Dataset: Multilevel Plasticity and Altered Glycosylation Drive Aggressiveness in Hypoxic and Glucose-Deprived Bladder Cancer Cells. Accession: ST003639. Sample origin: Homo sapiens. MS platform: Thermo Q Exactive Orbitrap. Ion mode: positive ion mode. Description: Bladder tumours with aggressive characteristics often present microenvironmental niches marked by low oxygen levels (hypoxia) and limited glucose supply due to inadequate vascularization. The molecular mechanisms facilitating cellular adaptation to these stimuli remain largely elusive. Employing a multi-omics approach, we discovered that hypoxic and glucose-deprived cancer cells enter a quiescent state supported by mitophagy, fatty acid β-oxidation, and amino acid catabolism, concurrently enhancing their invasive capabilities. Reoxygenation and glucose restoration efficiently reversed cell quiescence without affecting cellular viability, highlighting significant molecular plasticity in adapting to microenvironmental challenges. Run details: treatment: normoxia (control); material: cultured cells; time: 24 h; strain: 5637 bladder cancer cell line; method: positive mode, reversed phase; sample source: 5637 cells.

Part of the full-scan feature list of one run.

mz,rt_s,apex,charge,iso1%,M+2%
526.4306,579,2.1e5,1,28,-
548.5183,579,1.1e5,-,-,-
193.1435,579,5.5e4,-,-,-
114.1242,579,4.4e4,-,-,-
424.3629,581,3.3e5,-,-,-
199.1693,581,2.6e5,-,-,-
482.4048,581,2.4e5,1,33,-
111.1172,581,2.1e5,-,-,-
304.2480,581,1.3e5,-,-,-
287.2214,581,8.5e4,-,-,-
90.0749,581,5.8e4,-,-,-
174.1356,581,4.7e4,-,-,-
174.1893,581,4.7e4,-,-,-
319.2840,582,3.4e5,-,-,-
297.2400,582,2.4e5,-,-,-
363.3102,582,1.2e5,-,-,-
81.3943,582,4.9e4,-,-,-
438.3786,583,2.3e5,1,29,-
350.3262,583,1.6e5,-,-,-
281.2472,583,5.2e4,-,-,-
165.1136,583,4.9e4,-,-,-
174.1199,583,4.2e4,-,-,-
394.3526,585,2.0e5,1,25,-
289.2734,585,1.0e5,-,-,-
306.3000,585,6.5e4,-,-,-
121.9664,585,4.2e4,-,-,-
237.1847,585,4.1e4,-,-,-
185.1537,585,3.8e4,-,-,-
701.5573,586,3.3e5,1,47,-
705.5861,586,2.7e5,1,34,-
704.5215,586,2.6e5,-,-,-
536.5184,586,1.4e5,-,-,-
720.5868,586,1.0e5,-,-,-
658.5085,586,7.1e4,-,-,-
161.1073,586,6.7e4,-,-,-
125.0000,586,5.8e4,-,-,-
377.3259,586,5.6e4,-,-,-
836.6115,586,4.9e4,-,-,-
78.1745,586,4.7e4,-,-,-
307.1900,586,4.5e4,-,-,-
305.2682,586,4.1e4,-,-,-
614.4816,587,1.0e5,-,-,-
229.1407,587,5.8e4,-,-,-
352.3057,589,8.7e4,-,-,-
114.0593,589,4.0e4,-,-,-
148.9752,590,5.9e4,-,-,-
198.1852,590,4.4e4,-,-,-
285.2421,592,6.8e4,-,-,-
498.4597,592,6.8e4,-,-,-
529.5005,592,5.2e4,-,-,-
508.3759,593,2.6e5,1,28,-
352.3206,594,2.8e5,-,-,-
510.3922,594,8.4e4,-,-,-
413.2659,594,5.3e4,-,-,-
189.1101,594,4.4e4,-,-,-
746.5668,596,2.8e5,-,-,-
746.6034,596,2.0e5,-,-,-
707.5398,596,1.5e5,-,-,-
550.5340,596,1.2e5,-,-,-
692.5569,596,5.3e4,-,-,-
736.5737,596,4.5e4,-,-,-
206.0996,596,4.1e4,-,-,-
81.0705,596,3.9e4,-,-,-
780.5508,597,1.3e5,-,-,-
198.1488,597,1.3e5,-,-,-
181.1222,597,8.1e4,-,-,-
326.3048,597,7.9e4,-,-,-
101.0795,597,4.5e4,-,-,-
149.1324,597,3.9e4,-,-,-
114.0958,597,3.7e4,-,-,-
445.1195,598,1.1e5,-,-,-
499.5064,598,4.8e4,-,-,-
566.5654,598,4.4e4,-,-,-
322.2949,598,4.1e4,-,-,-
730.5363,600,3.5e5,1,44,-
705.5248,600,1.2e5,-,-,-
785.5860,600,9.9e4,-,-,-
526.5342,600,9.2e4,-,-,-
774.5975,600,8.7e4,-,-,-
576.5492,600,7.3e4,-,-,-
812.6108,600,5.7e4,-,-,-
523.5070,600,5.2e4,-,-,-
793.5900,600,5.1e4,-,-,-
590.5656,600,4.5e4,-,-,-
84.6205,600,4.4e4,-,-,-
768.5862,601,1.4e5,-,-,-
184.0732,601,1.1e5,-,-,-
84.5089,601,1.0e5,-,-,-
744.5879,601,9.1e4,-,-,-
720.5515,601,7.5e4,-,-,-
229.1992,601,5.9e4,-,-,-
721.5908,601,4.6e4,-,-,-
781.5542,602,6.8e4,-,-,-
574.5337,602,6.2e4,-,-,-
807.5704,602,5.7e4,-,-,-
301.2371,604,1.7e5,-,-,-
283.2630,604,8.9e4,-,-,-
469.4595,604,5.2e4,-,-,-
136.0048,605,1.0e5,-,-,-
834.5977,605,9.3e4,-,-,-
415.0424,605,8.5e4,-,-,-
84.5079,605,6.2e4,-,-,-
307.2628,605,5.2e4,-,-,-
417.0398,605,4.8e4,-,-,-
261.2422,605,4.4e4,-,-,-
677.5568,605,3.7e4,-,-,-
215.1252,606,1.6e5,-,-,-
719.5755,606,6.1e4,-,-,-
211.1692,606,5.3e4,-,-,-
353.1206,606,5.0e4,-,-,-
124.0759,606,3.9e4,-,-,-
216.1594,608,1.6e5,-,-,-
747.5703,608,1.4e5,1,40,-
772.5821,608,1.2e5,1,52,-
183.1380,608,5.9e4,-,-,-
160.0790,608,4.8e4,-,-,-
553.5536,608,4.8e4,-,-,-
716.5566,608,3.5e4,-,-,-
706.5365,609,3.2e5,-,-,-
747.6070,609,9.9e4,-,-,-
174.0667,609,5.6e4,-,-,-
769.5903,612,7.0e4,-,-,-
229.1407,612,6.2e4,-,-,-
186.2216,612,6.0e4,-,-,-
271.1877,613,2.1e5,-,-,-
273.1670,613,1.9e5,-,-,-
522.5031,613,1.6e5,-,-,-
245.1358,613,1.3e5,-,-,-
321.2058,613,1.2e5,-,-,-
630.5268,613,4.6e4,-,-,-
546.5028,616,1.0e5,-,-,-
352.3207,616,5.3e4,-,-,-
795.6060,616,4.7e4,-,-,-
718.5361,616,4.1e4,-,-,-
531.2740,617,2.7e5,-,-,-
548.3004,617,2.5e5,-,-,-
511.5072,617,5.9e4,-,-,-
521.4913,617,5.3e4,-,-,-
135.9803,619,2.9e5,-,-,-
560.5180,619,7.7e4,-,-,-
540.5335,619,6.1e4,-,-,-
519.4759,619,4.3e4,-,-,-
572.5182,619,4.3e4,-,-,-
538.5341,620,1.3e5,-,-,-
534.5029,621,1.2e5,-,-,-
496.4875,623,2.0e5,-,-,-
506.4719,623,1.7e5,1,43,-
564.5494,623,1.3e5,1,35,-
333.2996,623,1.0e5,-,-,-
135.9786,624,3.3e5,-,-,-
136.0378,624,1.8e5,-,-,-
311.2577,624,1.3e5,-,-,-
207.1590,624,5.5e4,-,-,-
354.3363,624,5.5e4,-,-,-
590.5654,624,4.9e4,-,-,-
363.2526,624,4.8e4,-,-,-
566.5659,624,4.6e4,-,-,-
181.1222,624,4.0e4,-,-,-
136.0160,625,3.3e5,-,-,-
136.0156,625,1.7e5,-,-,-
552.5498,625,1.1e5,-,-,-
509.4912,625,7.9e4,-,-,-
588.5492,625,4.8e4,-,-,-
524.5186,627,1.3e5,-,-,-
297.2786,627,7.2e4,-,-,-
484.4877,628,1.7e5,1,42,-
178.1589,628,5.1e4,-,-,-
664.3924,630,1.4e5,-,-,-
540.5503,630,8.1e4,-,-,-
512.5190,630,7.4e4,-,-,-
585.5456,630,4.7e4,-,-,-
136.0042,631,2.6e5,-,-,-
306.2424,631,8.4e4,-,-,-
270.3153,631,5.5e4,-,-,-
259.1903,632,1.9e5,-,-,-
534.4578,632,5.8e4,-,-,-
403.3051,634,3.2e5,-,-,-
425.2870,634,2.7e5,-,-,-
620.3664,634,1.2e5,-,-,-
516.4561,634,8.3e4,-,-,-
497.4903,634,7.6e4,-,-,-
105.9541,634,5.4e4,-,-,-
549.4291,634,5.0e4,-,-,-
580.4619,634,4.9e4,-,-,-
465.4283,634,3.8e4,-,-,-
480.4561,635,2.0e5,-,-,-
136.0055,635,1.9e5,-,-,-
510.5034,635,1.7e5,-,-,-
498.5034,635,1.5e5,1,35,-
518.4719,635,1.3e5,-,-,-
136.0324,635,9.2e4,-,-,-
391.2030,635,6.5e4,-,-,-
469.4596,635,6.4e4,-,-,-
558.5023,635,5.9e4,-,-,-
148.1120,635,5.5e4,-,-,-
552.5713,635,4.9e4,-,-,-
508.4877,636,2.1e5,-,-,-
562.5337,636,1.0e5,-,-,-
496.4205,636,6.9e4,-,-,-
475.4129,636,4.3e4,-,-,-
336.3256,638,1.8e5,-,-,-
190.1590,638,1.1e5,-,-,-
486.5037,638,7.7e4,-,-,-
150.0434,638,5.8e4,-,-,-
175.0813,638,5.5e4,-,-,-
94.0657,639,3.4e5,-,-,-
284.2945,639,3.4e5,-,-,-
106.0656,640,3.3e5,-,-,-
519.4382,640,1.2e5,-,-,-
444.4562,640,1.1e5,-,-,-
452.3943,640,9.0e4,-,-,-
86.0970,640,6.5e4,-,-,-
137.1070,640,5.4e4,-,-,-
612.1614,642,2.0e5,1,58,41
150.0310,642,5.2e4,-,-,-
134.0603,642,4.7e4,-,-,-
136.0279,643,3.6e5,-,-,-
170.0964,643,2.4e5,-,-,-
486.4097,643,8.2e4,-,-,-
564.5711,643,5.4e4,-,-,-
136.0045,644,3.0e5,-,-,-
193.0875,644,1.9e5,-,-,-
483.4749,644,9.2e4,-,-,-
281.1650,644,5.6e4,-,-,-
494.4719,646,2.1e5,-,-,-
520.4876,646,1.5e5,-,-,-
466.4407,646,1.5e5,-,-,-
456.4562,646,1.4e5,-,-,-
170.1539,646,1.1e5,-,-,-
502.4407,646,8.8e4,-,-,-
497.4733,646,7.7e4,-,-,-
544.4873,646,6.1e4,-,-,-
514.4412,646,5.3e4,-,-,-
491.4441,646,5.1e4,-,-,-
558.4780,647,3.6e5,-,-,-
193.1587,647,3.6e5,-,-,-
211.1691,647,3.3e5,-,-,-
543.4588,647,3.3e5,-,-,-
136.0366,647,2.4e5,-,-,-
408.3080,647,2.3e5,-,-,-
175.1481,647,2.3e5,-,-,-
163.1481,647,2.1e5,-,-,-
492.4562,647,1.8e5,1,42,-
214.1800,647,1.6e5,-,-,-
183.0126,647,1.1e5,-,-,-
174.1356,647,1.0e5,-,-,-
532.4870,647,1.0e5,-,-,-
454.4406,647,1.0e5,-,-,-
149.1325,647,8.7e4,-,-,-
510.4791,647,8.4e4,-,-,-
481.4596,647,8.1e4,-,-,-
121.9663,647,6.8e4,-,-,-
759.2197,647,5.9e4,-,-,-
280.2632,647,5.8e4,-,-,-
470.4720,648,2.0e5,1,39,-
476.4251,648,1.4e5,-,-,-
452.4251,648,1.3e5,-,-,-
174.1681,648,1.1e5,-,-,-
447.3468,648,1.0e5,-,-,-
530.4721,648,9.2e4,-,-,-
436.3934,648,9.1e4,-,-,-
159.1573,648,7.2e4,-,-,-
686.1994,648,6.5e4,-,-,-
517.4972,648,6.0e4,-,-,-
98.0718,650,3.0e5,-,-,-
111.0206,650,1.0e5,-,-,-
85.0766,650,8.5e4,-,-,-
330.3001,650,7.9e4,-,-,-
109.0845,650,7.4e4,-,-,-
136.0384,651,2.7e5,-,-,-
567.4583,651,2.2e5,-,-,-
313.2733,651,1.8e5,-,-,-
580.4622,651,6.2e4,-,-,-
105.9541,651,6.1e4,-,-,-
637.5360,651,5.6e4,-,-,-
464.4251,652,1.3e5,-,-,-
256.2268,652,8.7e4,-,-,-
270.3153,652,6.2e4,-,-,-
534.4781,654,3.4e5,-,-,-
137.0186,654,2.2e5,-,-,-
496.4205,654,1.5e5,-,-,-
472.4878,654,1.0e5,-,-,-
488.4250,654,1.0e5,-,-,-
216.1746,654,7.2e4,-,-,-
408.3682,655,2.4e5,-,-,-
452.3942,655,2.0e5,-,-,-
519.4587,655,2.0e5,-,-,-
364.3419,655,1.9e5,-,-,-
303.2892,655,1.3e5,-,-,-
347.3153,655,9.0e4,-,-,-
135.1173,655,6.4e4,-,-,-
214.0156,655,6.2e4,-,-,-
137.1325,655,5.2e4,-,-,-
798.4653,655,5.2e4,-,-,-
139.0612,655,4.9e4,-,-,-
446.3781,655,4.7e4,-,-,-
211.1692,656,3.0e5,-,-,-
175.1481,656,2.4e5,-,-,-
163.1481,656,2.4e5,-,-,-
181.1586,656,2.2e5,-,-,-
214.1260,656,6.6e4,-,-,-
174.1893,656,5.6e4,-,-,-
593.4740,658,2.5e5,-,-,-
664.4557,658,1.7e5,-,-,-
504.4561,658,1.4e5,1,41,-
462.4092,658,1.3e5,-,-,-
458.4718,658,1.2e5,-,-,-
448.3934,658,1.2e5,-,-,-
565.4430,658,6.4e4,-,-,-
103.0951,658,5.7e4,-,-,-
517.4425,658,5.7e4,-,-,-
479.4441,658,5.7e4,-,-,-
465.4285,658,5.3e4,-,-,-
130.1987,658,5.1e4,-,-,-
610.5071,659,8.3e4,-,-,-
440.4249,659,6.3e4,-,-,-
526.4305,659,6.0e4,-,-,-
166.0486,659,5.5e4,-,-,-
684.2012,660,1.2e5,-,-,-
206.0997,660,6.1e4,-,-,-
486.5037,660,6.0e4,-,-,-
175.0814,660,4.6e4,-,-,-
584.4934,662,3.3e5,-,-,-
172.1155,662,2.5e5,-,-,-
522.4782,662,2.2e5,-,-,-
521.5290,662,2.1e5,1,40,-
123.0918,662,1.7e5,-,-,-
490.4407,662,1.3e5,-,-,-
460.3936,662,1.2e5,-,-,-
556.4623,662,1.2e5,-,-,-
554.4618,662,1.0e5,-,-,-
565.4983,662,1.0e5,-,-,-
438.4092,662,1.0e5,-,-,-
116.0531,662,9.8e4,-,-,-
685.2020,662,8.9e4,-,-,-
495.4753,662,8.5e4,-,-,-
633.5040,662,7.2e4,-,-,-
442.4406,662,7.1e4,-,-,-
431.3518,662,6.7e4,-,-,-
213.0232,662,6.1e4,-,-,-
548.5450,662,5.5e4,-,-,-
149.0600,662,5.3e4,-,-,-
143.1065,662,5.2e4,-,-,-
532.5170,662,4.9e4,-,-,-
210.0407,662,4.9e4,-,-,-
526.5099,663,1.8e5,-,-,-
568.5117,663,1.8e5,-,-,-
519.5132,663,1.7e5,-,-,-
468.4562,663,1.7e5,-,-,-
109.0110,663,1.6e5,-,-,-
545.5291,663,1.6e5,1,51,-
572.5422,663,1.5e5,-,-,-
544.4623,663,1.4e5,-,-,-
684.5910,663,1.4e5,-,-,-
478.4407,663,1.4e5,-,-,-
450.4092,663,1.4e5,-,-,-
680.4784,663,1.4e5,-,-,-
579.4584,663,1.4e5,-,-,-
558.5272,663,1.3e5,-,-,-
188.1433,663,9.5e4,-,-,-
591.5151,663,9.0e4,-,-,-
529.4989,663,9.0e4,-,-,-
472.3938,663,8.8e4,-,-,-
568.4620,663,8.8e4,-,-,-
598.5571,663,7.1e4,-,-,-
174.0916,663,6.7e4,-,-,-
537.1657,663,5.7e4,-,-,-
534.4580,664,6.4e4,-,-,-
150.0433,664,6.1e4,-,-,-
604.5117,666,1.4e5,-,-,-
474.4095,666,1.2e5,-,-,-
612.1619,667,2.9e5,1,49,37
136.0324,667,1.0e5,-,-,-
130.0434,667,6.4e4,-,-,-
581.5299,667,6.1e4,-,-,-
178.1589,667,5.6e4,-,-,-
510.4364,668,1.1e5,-,-,-
236.1129,668,5.6e4,-,-,-
152.0329,670,3.4e5,-,-,-
594.4776,670,1.0e5,-,-,-
541.4426,670,7.8e4,-,-,-
151.0368,670,5.7e4,-,-,-
148.0249,670,5.4e4,-,-,-
110.0604,670,5.0e4,-,-,-
598.5088,671,3.3e5,-,-,-
580.5117,671,2.0e5,-,-,-
756.5510,671,1.4e5,-,-,-
507.5129,671,1.4e5,-,-,-
532.4633,671,1.1e5,-,-,-
578.4976,671,7.9e4,-,-,-
536.5428,671,6.9e4,-,-,-
500.4252,671,6.5e4,-,-,-
520.5172,671,6.5e4,-,-,-
554.4981,671,5.8e4,-,-,-
148.1120,671,5.7e4,-,-,-
150.0310,671,5.4e4,-,-,-
582.5272,672,2.8e5,1,33,-
509.4744,672,2.3e5,-,-,-
592.5116,672,1.7e5,-,-,-
86.0971,672,6.0e4,-,-,-
